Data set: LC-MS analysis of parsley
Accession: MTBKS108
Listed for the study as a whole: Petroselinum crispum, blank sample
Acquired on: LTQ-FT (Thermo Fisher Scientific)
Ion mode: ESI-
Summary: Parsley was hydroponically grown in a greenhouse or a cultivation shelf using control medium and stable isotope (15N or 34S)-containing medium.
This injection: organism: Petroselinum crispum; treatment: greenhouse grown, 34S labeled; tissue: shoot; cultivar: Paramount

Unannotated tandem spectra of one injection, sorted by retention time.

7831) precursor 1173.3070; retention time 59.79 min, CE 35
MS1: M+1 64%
1088.056	3
1129.497	9
1130.125	100

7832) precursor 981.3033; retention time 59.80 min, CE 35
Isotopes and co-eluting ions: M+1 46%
290.012	13
305.261	16
333.396	14
365.225	35
435.379	30
462.205	17
472.264	25
483.759	14
509.194	15
515.244	34
535.550	11
543.376	27
563.341	16
587.146	11
588.319	33
720.946	13
779.285	29
797.408	39
798.488	14
850.741	13
877.584	12
884.350	40
894.427	67
895.523	100
896.248	23
938.151	25
946.364	20
964.372	43

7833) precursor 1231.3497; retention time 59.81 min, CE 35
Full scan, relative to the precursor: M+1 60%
469.161	35
471.269	7
509.055	5
543.232	5
591.183	6
615.219	14
617.163	11
659.163	6
675.159	6
717.183	31
761.037	32
779.096	41
923.058	48
943.142	14
965.057	5
1022.956	4
1025.101	5
1043.243	15
1066.704	11
1067.311	56
1069.289	19
1087.181	100
1129.390	21
1169.355	16
1186.605	17
1187.285	24
1200.263	5
1213.094	34

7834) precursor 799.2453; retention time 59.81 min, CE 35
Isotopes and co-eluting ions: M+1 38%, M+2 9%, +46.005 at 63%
563.227	14
587.170	31
588.244	3
593.293	4
605.257	100
631.167	15
755.158	13

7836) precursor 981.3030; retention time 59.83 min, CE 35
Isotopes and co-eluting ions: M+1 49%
325.337	23
333.295	12
426.301	33
436.092	8
508.960	23
558.285	19
605.233	10
617.102	12
653.298	12
674.031	45
742.786	16
753.325	20
754.394	75
776.382	43
779.164	26
797.387	34
798.447	54
799.169	9
802.472	31
806.510	10
815.608	21
877.319	89
884.275	10
894.324	100
895.444	92
964.269	11

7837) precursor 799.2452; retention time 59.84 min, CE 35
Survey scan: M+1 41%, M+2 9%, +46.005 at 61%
563.167	18
587.142	33
588.185	3
589.260	2
593.411	7
605.244	100
631.105	22
664.917	2
755.191	13
767.185	2

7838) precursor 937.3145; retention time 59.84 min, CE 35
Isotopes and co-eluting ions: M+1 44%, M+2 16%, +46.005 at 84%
269.180	3
545.173	4
587.204	100
605.167	53
773.380	2
895.320	5

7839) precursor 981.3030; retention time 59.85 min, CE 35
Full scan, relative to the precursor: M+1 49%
409.473	22
425.268	14
439.475	5
469.260	17
508.554	7
509.211	13
519.254	19
561.406	12
567.569	7
722.518	11
753.645	10
779.406	14
788.235	10
797.444	8
798.260	7
803.260	8
822.085	12
878.247	15
883.693	7
884.512	14
885.374	12
894.641	7
895.692	38
896.511	100
922.513	14
953.201	38
958.794	18
965.102	58

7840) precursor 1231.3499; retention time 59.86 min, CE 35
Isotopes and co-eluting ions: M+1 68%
451.133	5
469.179	90
471.172	5
615.279	4
617.203	17
635.146	7
659.298	6
712.894	4
716.749	10
761.140	38
779.252	54
821.224	6
923.112	32
925.184	7
964.860	4
985.145	8
1023.014	4
1024.902	4
1043.519	5
1067.062	100
1069.085	19
1086.628	28
1087.260	59
1129.159	23
1143.347	5
1169.014	8
1187.163	24
1213.251	88

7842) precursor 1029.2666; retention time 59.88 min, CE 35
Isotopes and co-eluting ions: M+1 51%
292.269	2
469.458	2
944.391	3
985.598	40
986.326	100
1010.636	2
1011.351	2

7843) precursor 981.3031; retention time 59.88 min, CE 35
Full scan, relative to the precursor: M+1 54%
435.306	7
546.284	8
672.910	4
675.114	8
734.030	5
754.091	13
755.277	10
762.384	5
780.222	9
794.952	5
798.342	13
807.436	22
838.876	5
841.282	5
843.651	7
845.950	11
878.249	21
896.021	100
896.740	32
897.645	7
938.158	13
939.292	17
953.217	10
961.031	9
964.447	14
965.212	46

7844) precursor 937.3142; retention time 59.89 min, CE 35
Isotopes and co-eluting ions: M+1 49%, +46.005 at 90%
269.107	4
545.247	4
587.160	100
605.229	54
773.233	2
895.310	3

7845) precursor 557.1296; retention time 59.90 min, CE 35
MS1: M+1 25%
397.150	2
415.167	3
513.208	13
514.146	58
515.186	100

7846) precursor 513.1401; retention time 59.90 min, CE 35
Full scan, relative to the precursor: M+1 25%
163.052	55
163.997	37
164.965	15
188.148	3
267.976	3
308.230	3
327.179	2
349.120	48
350.111	85
351.250	100
353.380	3
367.077	21
368.078	41
369.193	76
371.217	4
455.389	4
469.292	11
470.207	8
471.258	36
471.985	3
479.144	3
492.933	5
494.417	3
495.185	17
497.119	6

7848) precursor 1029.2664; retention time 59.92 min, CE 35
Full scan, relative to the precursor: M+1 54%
986.112	100
1012.237	2

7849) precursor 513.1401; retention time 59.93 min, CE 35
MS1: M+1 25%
162.986	70
164.052	39
165.053	12
308.184	5
349.127	61
350.157	85
351.193	100
367.150	32
368.131	49
369.177	64
425.179	3
455.156	2
469.376	5
470.176	14
471.280	42
492.805	10
495.152	8
506.055	3

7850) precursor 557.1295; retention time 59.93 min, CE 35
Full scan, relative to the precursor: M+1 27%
351.212	2
513.328	22
514.146	82
515.134	100
540.417	3
541.409	3

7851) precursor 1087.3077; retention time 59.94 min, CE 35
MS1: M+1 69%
325.059	6
327.170	12
451.241	8
469.189	11
471.145	3
615.313	5
617.050	25
635.072	5
659.272	4
705.368	3
711.089	3
717.289	14
761.080	20
779.170	34
821.039	7
923.199	100
924.885	8
943.257	31
981.372	12
982.404	5
985.217	12
999.369	15
1000.396	5
1025.105	11
1042.536	5
1043.290	6
1068.373	16
1069.334	47

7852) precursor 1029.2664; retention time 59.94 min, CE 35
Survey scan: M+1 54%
619.073	3
686.413	2
704.118	3
985.245	5
987.104	100
1012.308	2
1013.357	5

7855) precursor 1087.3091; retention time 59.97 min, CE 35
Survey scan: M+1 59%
325.074	8
327.069	8
407.229	4
469.130	11
471.214	4
615.055	7
617.044	20
635.070	8
640.403	4
658.936	4
717.161	9
761.256	16
779.190	34
821.306	8
923.181	100
925.174	7
942.587	6
943.220	33
956.560	5
981.429	14
982.537	15
985.117	7
999.322	19
1000.422	20
1024.963	7
1042.854	12
1068.629	20
1069.292	52

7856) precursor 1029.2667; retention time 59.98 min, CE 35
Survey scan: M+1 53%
703.604	3
729.433	3
823.128	3
848.178	2
958.718	2
985.558	10
987.043	100
987.710	8
1013.333	4

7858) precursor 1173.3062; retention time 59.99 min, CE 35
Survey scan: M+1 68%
1086.765	2
1088.910	3
1131.201	100

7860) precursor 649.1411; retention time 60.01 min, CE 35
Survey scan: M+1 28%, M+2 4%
210.060	4
254.047	9
272.068	41
273.229	4
308.999	2
313.251	2
375.222	8
547.074	5
563.037	10
586.533	3
588.430	6
605.212	100
611.139	2
613.009	4
630.303	5
631.319	5

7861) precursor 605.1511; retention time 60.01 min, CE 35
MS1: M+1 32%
269.047	100
311.089	6
443.251	7
455.215	2
473.146	38
545.163	38
563.186	80

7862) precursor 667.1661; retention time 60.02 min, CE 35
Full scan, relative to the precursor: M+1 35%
190.949	4
209.096	8
227.182	7
255.137	37
256.971	4
265.164	4
269.016	14
271.137	5
283.042	40
284.057	65
285.092	58
298.052	74
299.134	100
313.178	15
327.206	13
341.072	14
353.118	48
357.255	4
407.164	4
429.148	11
443.113	7
461.215	10
505.266	6
605.342	4
623.205	7
639.343	7
649.287	4
652.224	9

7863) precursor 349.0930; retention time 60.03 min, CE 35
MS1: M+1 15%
117.030	8
119.066	17
120.974	4
145.081	100
161.069	3
163.093	57
173.011	2
185.153	2
187.128	11
201.053	8
203.138	4
217.054	4
227.035	3
289.186	11
305.249	3
307.017	5
331.376	6

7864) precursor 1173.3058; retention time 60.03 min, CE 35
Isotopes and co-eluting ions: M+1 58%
1089.197	4
1130.629	19
1131.341	100

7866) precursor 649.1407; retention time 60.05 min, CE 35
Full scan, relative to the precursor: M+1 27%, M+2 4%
253.997	4
272.068	21
273.332	4
375.401	6
545.867	4
547.106	6
563.264	4
588.197	7
589.312	6
605.190	100
612.911	3
630.216	4
631.146	6

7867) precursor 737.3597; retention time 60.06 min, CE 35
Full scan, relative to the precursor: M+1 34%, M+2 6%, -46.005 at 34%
269.073	20
361.132	13
401.273	28
477.774	12
523.478	11
546.423	13
563.396	10
587.423	49
588.600	77
589.339	100
648.395	17
649.373	32
651.281	13
672.933	15
674.607	16
677.153	70
678.494	25
690.943	52
691.800	11
693.309	91
695.055	40
700.282	25
714.529	18
715.338	12
717.824	10
718.632	13
719.354	19
727.844	11

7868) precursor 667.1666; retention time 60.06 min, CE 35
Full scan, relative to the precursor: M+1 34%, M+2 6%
209.102	4
227.120	8
255.110	29
265.287	5
269.227	7
271.123	18
283.097	36
284.079	68
284.988	68
296.967	4
298.074	100
299.142	92
313.073	10
327.201	10
341.155	13
353.148	39
429.151	15
443.301	6
461.133	12
487.365	5
499.256	3
505.203	12
623.307	6
637.322	8
639.322	12
648.278	5
649.189	7
652.199	19
